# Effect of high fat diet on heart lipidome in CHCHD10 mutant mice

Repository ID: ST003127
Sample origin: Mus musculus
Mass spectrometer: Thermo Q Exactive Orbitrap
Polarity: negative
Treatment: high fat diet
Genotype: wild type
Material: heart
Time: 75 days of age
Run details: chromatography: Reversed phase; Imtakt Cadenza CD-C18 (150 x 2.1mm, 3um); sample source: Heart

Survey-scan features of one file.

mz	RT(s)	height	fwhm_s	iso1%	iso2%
249.9785	10	6.8e5	5	7	-
235.9265	10	6.1e5	5	-	-
687.0516	107	5.8e5	6	23	7
606.0745	109	7.7e6	5	19	13
665.0694	109	3.1e6	8	21	7
586.0961	110	2.4e7	6	21	5
693.1194	110	6.2e6	3	16	-
485.1020	110	1.9e6	6	18	13
694.1001	110	1.9e6	5	-	-
558.0648	110	1.4e6	6	21	-
784.1509	110	9.9e5	6	32	7
324.0869	110	9.6e5	5	-	-
540.0540	110	9.6e5	6	17	-
303.0328	110	8.6e5	6	-	-
445.0533	110	5.7e5	6	8	-
314.0189	110	5.7e5	5	-	-
565.0482	110	5.6e5	6	20	-
933.1598	110	5.3e5	5	-	-
346.0559	112	4.3e7	8	10	2
347.0401	112	8.2e6	7	11	2
245.0432	112	4.1e6	5	6	-
518.0696	112	2.9e6	3	-	-
259.0225	112	2.2e6	12	7	-
576.0756	112	1.1e6	3	-	-
362.0510	112	1.1e6	8	12	-
715.1015	112	7.7e5	5	-	-
323.0287	112	6.2e5	7	8	-
309.1129	113	2.5e6	7	13	-
330.0469	113	1.6e6	9	10	-
337.0780	113	8.1e5	5	-	-
549.1677	113	6.9e5	6	20	-
414.0436	114	2.7e6	6	11	-
430.0174	114	2.5e6	7	11	8
242.0803	114	8.3e5	7	-	-
302.1013	114	8.2e5	7	-	-
498.0052	114	6.8e5	6	-	-
369.0218	114	6.6e5	7	-	-
624.0522	114	6.4e5	6	17	-
213.0495	115	1.3e6	6	-	-
384.9961	115	8.4e5	10	-	-
419.9887	115	8.2e5	6	-	-
258.0620	115	6.3e5	7	14	-
404.0147	115	6.2e5	6	-	-
228.0516	116	7.5e6	8	10	-
313.1133	116	7.6e5	5	-	-
298.1136	116	6.4e5	7	-	-
229.0233	116	6.3e5	9	-	-
292.0588	117	3.2e6	6	9	5
308.0327	117	2.4e6	7	7	9
493.0529	117	1.2e6	7	17	-
325.1255	117	1.0e6	6	-	-
259.9823	117	7.3e5	6	-	-
286.9781	119	1.4e7	6	3	12
271.0042	119	8.5e6	6	6	10
471.0706	119	3.8e6	9	13	-
509.0265	119	2.0e6	8	14	11
293.0331	119	1.8e6	7	8	10
433.9747	119	1.6e6	6	10	22
277.0589	119	1.4e6	7	-	-
449.9489	119	1.3e6	6	-	-
596.9463	119	1.3e6	6	12	29
215.0329	119	1.2e6	7	-	-
309.0167	119	1.2e6	8	10	10
558.9897	119	1.1e6	6	-	-
207.9688	119	9.8e5	8	-	-
293.0426	119	9.7e5	7	-	-
275.9562	119	8.8e5	6	-	-
466.1237	119	7.7e5	8	-	-
347.1131	119	7.6e5	6	-	-
306.0767	119	7.5e5	15	-	-
214.0237	119	7.4e5	8	-	-
580.9722	119	6.7e5	6	-	-
472.0546	119	6.5e5	9	-	-
507.9073	119	6.4e5	6	-	-
418.0008	119	6.3e5	6	-	-
330.9987	119	6.1e5	7	-	-
634.0416	119	5.8e5	6	-	-
346.9726	119	5.7e5	7	-	-
267.0736	120	6.6e6	9	12	1
249.0221	120	3.5e6	7	3	10
537.0077	120	1.3e6	5	15	21
574.9637	120	1.2e6	6	14	41
293.0494	120	1.1e6	6	16	-
392.0888	120	8.9e5	7	-	-
612.9201	120	8.8e5	6	-	-
412.1589	120	8.4e5	7	16	-
381.0673	120	7.4e5	6	-	-
259.9402	120	7.0e5	8	-	-
336.0916	120	6.5e5	6	-	-
499.0517	120	6.4e5	6	-	-
380.0825	121	8.7e6	6	13	-
368.0770	121	4.3e6	7	12	5
357.0553	121	4.2e6	7	12	-
302.0663	121	4.0e6	8	11	30
391.1045	121	3.7e6	7	13	4
279.0390	121	1.2e6	8	-	-
312.0952	122	7.9e6	8	12	-
243.0622	122	1.1e6	9	-	-
266.0896	122	9.9e5	8	13	-
515.2880	122	6.1e5	8	-	-
305.0127	123	1.1e6	6	10	-
226.9966	123	5.1e5	8	-	-
356.1214	124	3.5e6	6	14	3
333.0941	124	9.2e5	6	-	-
218.1034	127	3.2e6	8	10	-
277.0737	127	9.1e5	8	8	-
364.1072	127	7.0e5	7	16	-
251.9951	127	5.9e5	8	7	8
217.0120	128	5.8e5	7	-	-
514.2849	135	3.6e6	8	28	3
374.2451	197	6.1e6	9	23	3
437.2409	197	1.9e6	11	24	4
410.2220	197	1.1e6	8	23	31
420.2509	199	3.7e6	9	25	3
297.1536	236	5.4e5	18	17	5
265.1484	237	8.0e5	9	14	4
619.2903	268	6.4e5	10	32	8
311.1694	273	1.5e6	22	19	5
612.3320	301	2.2e6	9	34	7
325.1846	314	2.1e6	22	19	5
524.2788	315	4.5e6	8	28	6
588.3315	315	2.8e6	8	33	7
297.2437	317	9.0e5	12	20	2
486.3442	317	7.8e5	11	27	6
564.3314	322	4.7e6	8	30	6
500.2790	327	1.9e6	8	27	5
552.2741	328	1.2e6	7	29	7
564.3315	334	3.9e6	8	31	6
476.2788	334	6.0e5	7	26	4
567.2882	339	7.7e5	8	30	4
339.2003	340	1.9e6	18	20	4
509.2891	346	5.6e5	7	26	5
593.3044	349	6.2e5	10	31	6
526.2948	353	5.4e5	7	30	5
540.3317	357	1.4e6	8	29	5
409.2365	363	5.5e5	11	21	4
299.2593	367	5.7e5	9	21	3
566.3467	368	2.8e6	8	29	6
540.3309	371	2.0e7	8	28	5
608.3185	371	1.7e6	8	30	6
557.3208	371	1.0e6	8	25	6
480.3098	371	8.4e5	8	27	5
676.3058	371	5.4e5	9	28	-
573.3902	378	3.3e7	8	29	6
485.3378	378	4.9e6	8	25	4
641.3778	378	2.4e6	8	34	6
572.3842	378	2.0e6	8	-	-
590.3804	378	1.3e6	8	30	7
513.3690	378	1.1e6	8	44	-
1101.7822	378	8.9e5	7	50	19
563.3616	378	6.3e5	8	24	33
709.3655	378	5.8e5	9	35	8
625.3620	378	5.4e5	9	31	8
593.3033	379	6.2e5	8	37	7
566.3464	381	3.3e6	8	30	6
452.2785	383	2.4e6	8	25	5
619.3190	387	9.4e5	12	30	-
485.3378	391	3.8e7	8	25	5
553.3253	391	3.0e6	8	27	5
484.3317	391	2.4e6	8	-	-
971.6833	391	1.9e6	7	53	17
570.3159	391	1.2e6	8	25	6
993.6652	391	9.5e5	7	57	15
621.3125	391	8.2e5	9	28	8
583.3153	391	5.7e5	8	30	-
478.2940	394	1.8e6	8	29	4
599.3205	397	4.3e6	8	29	7
595.3194	402	8.7e5	10	28	6
524.2997	402	7.6e5	10	28	6
698.2873	402	6.0e5	8	38	8
459.2945	403	2.5e6	36	30	4
621.3352	408	2.5e6	11	32	7
436.2838	415	8.5e5	10	24	4
647.3513	421	6.2e5	11	39	8
568.3630	431	8.7e5	9	33	6
297.2435	447	9.1e5	8	20	3
568.3621	449	2.3e7	8	31	6
636.3497	449	2.3e6	9	32	7
585.3522	449	1.4e6	9	29	6
508.3406	449	8.1e5	8	30	6
704.3373	449	6.8e5	11	35	8
558.3333	449	5.7e5	9	33	32
1091.7259	449	5.5e5	8	53	24
485.0693	458	1.0e6	9	23	10
480.3101	469	5.5e6	10	25	4
548.2978	469	7.2e5	10	28	5
623.3514	483	1.4e6	11	33	6
649.3672	486	8.9e5	11	37	8
464.3154	509	8.6e5	10	26	4
533.2924	558	5.3e5	10	32	4
465.3047	559	5.0e6	10	32	4
550.2829	559	6.0e5	10	29	5
769.5045	738	5.7e5	11	48	13
830.5000	753	5.9e5	13	51	16
784.4941	802	5.2e5	11	48	14
822.5313	811	6.4e5	12	50	-
898.5619	820	1.4e6	12	59	16
824.5460	820	7.9e5	12	49	16
881.5200	827	2.1e6	12	58	20
848.5462	835	8.6e5	25	54	15
771.5190	841	1.6e6	13	46	12
806.4986	847	5.3e5	14	53	16
745.5504	851	7.9e5	14	44	12
865.5352	853	5.8e5	16	68	35
874.5605	855	4.5e7	14	55	17
942.5477	857	4.1e6	16	55	19
891.5504	857	2.3e6	16	50	14
864.5324	857	1.1e6	15	-	-
1010.5353	857	8.4e5	17	61	21
959.5367	857	7.1e5	19	-	-
832.5138	858	1.1e6	14	52	-
857.5188	865	1.2e7	12	52	15
824.5452	865	7.7e5	23	53	-
925.5063	866	1.1e6	12	47	17
810.5083	868	9.7e5	13	53	16
883.5344	873	1.8e7	13	53	17
951.5220	873	1.5e6	13	56	16
968.5120	873	5.6e5	14	49	14
760.4926	874	1.9e6	12	48	15
848.5453	874	7.0e5	13	56	-
774.5296	878	1.0e6	13	49	15
669.4505	878	7.0e5	17	44	10
836.5473	887	5.8e5	14	52	16
833.5193	888	4.7e6	13	49	14
850.5606	894	2.4e7	13	54	15
918.5479	894	2.5e6	14	52	18
867.5505	894	1.3e6	14	51	15
986.5352	894	6.5e5	14	51	16
840.5322	894	6.0e5	14	63	46
808.5139	895	9.5e5	14	46	-
859.5341	900	6.6e6	14	52	15
876.5760	901	2.8e6	13	53	19
800.5451	902	1.6e6	27	-	-
786.5082	906	2.9e7	13	49	14
854.4956	907	2.9e6	14	46	13
871.4856	907	9.6e5	15	50	16
801.5485	907	8.7e5	28	28	7
790.5018	907	8.6e5	13	54	20
824.5453	907	8.6e5	15	47	-
769.5031	907	8.0e5	12	46	11
922.4832	907	7.2e5	15	51	15
543.4380	907	5.0e5	11	41	10
733.5506	910	1.2e6	13	44	12
736.4927	916	1.1e6	12	50	13
816.5327	920	5.0e5	16	-	-
826.5610	921	2.0e7	14	54	-
894.5481	921	2.1e6	15	53	-
843.5504	921	1.2e6	16	54	14
828.5632	924	2.1e7	14	44	12
896.5510	926	1.5e6	14	44	13
760.4922	926	6.0e5	12	49	-
745.5029	933	1.9e7	12	45	12
813.4910	933	1.5e6	13	50	15
830.4813	933	6.1e5	12	43	9
885.5506	934	9.4e5	14	-	-
763.5610	934	7.3e5	12	42	10
1195.7323	935	5.9e5	13	64	-
871.5345	939	1.4e6	13	54	16
771.5182	941	1.8e6	14	47	-
812.5234	941	8.5e5	12	45	14
1179.7372	943	3.2e6	12	67	27
753.5419	947	1.5e7	13	43	11
762.5079	947	1.1e7	12	47	13
775.5222	947	1.2e6	11	46	14
752.5360	947	1.0e6	12	-	-
830.4967	947	9.8e5	12	55	19
944.5634	951	1.0e6	9	55	18
774.5075	951	6.0e5	14	-	-
893.5667	951	5.2e5	9	53	-
773.5336	953	1.9e6	14	45	-
788.5215	954	2.5e6	12	48	-
867.5503	956	2.2e6	27	50	22
918.5479	957	4.1e6	25	56	21
850.5605	961	2.4e8	14	53	16
790.5373	961	2.3e6	11	51	14
840.5323	961	2.0e6	17	54	41
212.6423	963	7.0e5	14	-	-
850.4511	963	6.3e5	13	56	-
850.4754	964	1.4e6	15	55	-
850.4926	965	1.3e6	7	50	-
1546.1060	965	7.9e5	10	100	60
740.5464	966	2.4e7	11	41	10
739.5407	966	1.6e6	11	-	-
885.5498	968	9.1e5	17	56	22
876.5758	970	2.0e7	13	54	17
909.5500	972	1.6e7	12	53	17
738.5083	972	5.0e6	12	43	13
944.5635	972	8.5e5	14	75	29
893.5664	973	5.0e5	13	64	-
977.5387	974	5.2e5	10	57	-
770.5130	977	8.8e6	12	51	14
838.5011	977	5.0e5	10	66	-
750.5291	981	3.7e6	10	44	13
737.5376	983	8.1e5	10	54	-
815.5538	984	2.9e6	9	47	13
764.5559	984	1.8e6	9	44	10
1450.1324	984	8.0e5	8	89	49
747.5662	985	4.8e7	12	46	12
687.5405	985	1.1e6	10	43	15
902.5921	986	1.1e6	10	56	22
1537.0957	987	1.7e6	7	89	54
856.5107	988	2.9e6	10	56	14
834.5292	991	1.3e8	11	52	16
782.6381	993	1.3e7	10	46	12
776.5451	993	3.7e6	14	45	14
744.4978	993	6.3e5	10	-	-
894.5476	994	3.3e6	10	50	15
843.5494	994	1.6e6	14	52	24
817.5346	994	8.6e5	13	83	-
781.6308	994	5.8e5	11	-	-
1564.1987	994	5.2e5	8	137	-
206.6428	996	6.4e5	9	-	-
826.5609	998	2.1e8	11	52	14
766.5376	998	2.1e6	10	47	17
816.5323	998	1.8e6	10	-	-
671.4657	998	1.6e6	16	49	-
848.5431	998	5.0e5	11	56	-
773.5818	1001	3.1e6	11	48	18
920.5662	1002	8.3e5	14	55	-
885.5498	1003	3.5e8	11	52	16
852.5760	1003	6.8e7	11	53	16
953.5369	1003	2.3e6	11	59	18
221.3900	1003	1.0e6	11	-	-
793.5554	1003	5.9e5	6	-	-
1544.0692	1004	1.6e6	10	120	-
697.4805	1004	7.0e5	15	54	-
792.5553	1004	6.8e5	9	-	-
821.5350	1006	6.2e5	13	25	-
762.5080	1008	1.6e8	11	48	13
911.5654	1008	8.9e6	10	46	19
1526.0221	1008	2.8e6	9	98	57
878.5923	1008	2.4e6	19	50	14
1570.0832	1008	1.8e6	11	106	67
830.4965	1009	2.0e6	11	58	23
1552.0364	1011	2.3e6	9	109	50
1596.1004	1011	6.3e5	8	63	-
746.5134	1012	1.7e6	10	-	-
788.5239	1014	1.4e8	10	50	14
856.5111	1014	1.8e6	10	57	15
1578.0538	1014	1.6e6	8	108	61
1520.0689	1015	1.3e6	9	105	53
585.3289	1015	7.5e5	13	47	14
834.5653	1017	3.2e7	11	52	14
1546.0844	1017	4.2e6	8	101	51
1592.1268	1017	1.2e6	9	102	47
802.5607	1018	2.2e8	11	49	13
1560.1217	1018	5.3e6	8	92	45
870.5480	1018	2.7e6	14	58	13
742.5385	1018	2.3e6	10	43	18
200.6425	1018	5.7e5	10	-	-
794.5321	1019	6.1e5	20	43	-
819.5510	1020	1.4e6	21	54	-
721.5034	1020	1.4e6	10	-	-
720.4979	1020	5.5e5	9	-	-
861.5497	1022	3.3e7	11	48	14
810.5292	1022	2.7e7	14	48	12
1586.1365	1022	2.2e6	10	89	46
802.6218	1022	8.0e5	9	-	-
1568.0899	1022	7.6e5	9	108	-
793.5354	1022	7.3e5	13	-	-
1505.0789	1023	1.3e6	9	100	45
828.5763	1025	8.1e7	13	49	15
747.5185	1025	6.4e7	13	46	12
860.5810	1025	3.4e6	11	48	-
864.5765	1025	2.0e6	13	62	17
1496.0422	1025	5.4e5	8	78	45
1531.0939	1026	9.6e5	11	71	43
818.5478	1026	7.7e5	13	-	-
836.5433	1027	5.7e6	14	56	17
768.5537	1027	7.9e5	10	74	-
896.5639	1028	1.7e6	14	54	22
814.5395	1030	2.1e6	12	51	12
824.5450	1030	9.2e5	14	56	-
815.5058	1030	7.4e5	14	38	14
845.5664	1031	8.9e5	13	64	-
749.5812	1034	3.7e6	9	46	12
797.5345	1034	2.7e6	10	56	15
722.5137	1034	5.9e5	10	49	-
806.4961	1037	1.7e6	9	43	15
738.5086	1038	5.5e7	10	45	11
836.5811	1038	1.4e7	12	53	16
1478.0238	1038	5.2e5	7	100	45
818.5347	1039	2.3e6	13	51	15
786.5294	1041	8.7e6	13	46	-
862.5969	1041	2.8e6	10	49	15
920.5643	1041	1.3e6	13	57	27
1504.0384	1041	9.3e5	8	98	50
869.5667	1041	8.2e5	10	33	-
1546.0844	1041	8.2e5	9	83	106
852.5762	1042	5.9e7	10	52	21
1572.1002	1042	1.7e6	9	98	56
793.5534	1042	5.5e5	14	-	-
842.5499	1043	6.4e5	10	-	-
764.5239	1045	1.1e8	11	49	13
1530.0533	1045	1.9e6	8	90	50
797.6047	1046	1.6e7	11	48	13
911.5659	1046	3.0e6	11	52	20
832.5117	1046	2.3e6	14	61	-
1517.1306	1046	5.0e5	9	100	50
793.6083	1046	4.9e5	10	30	-
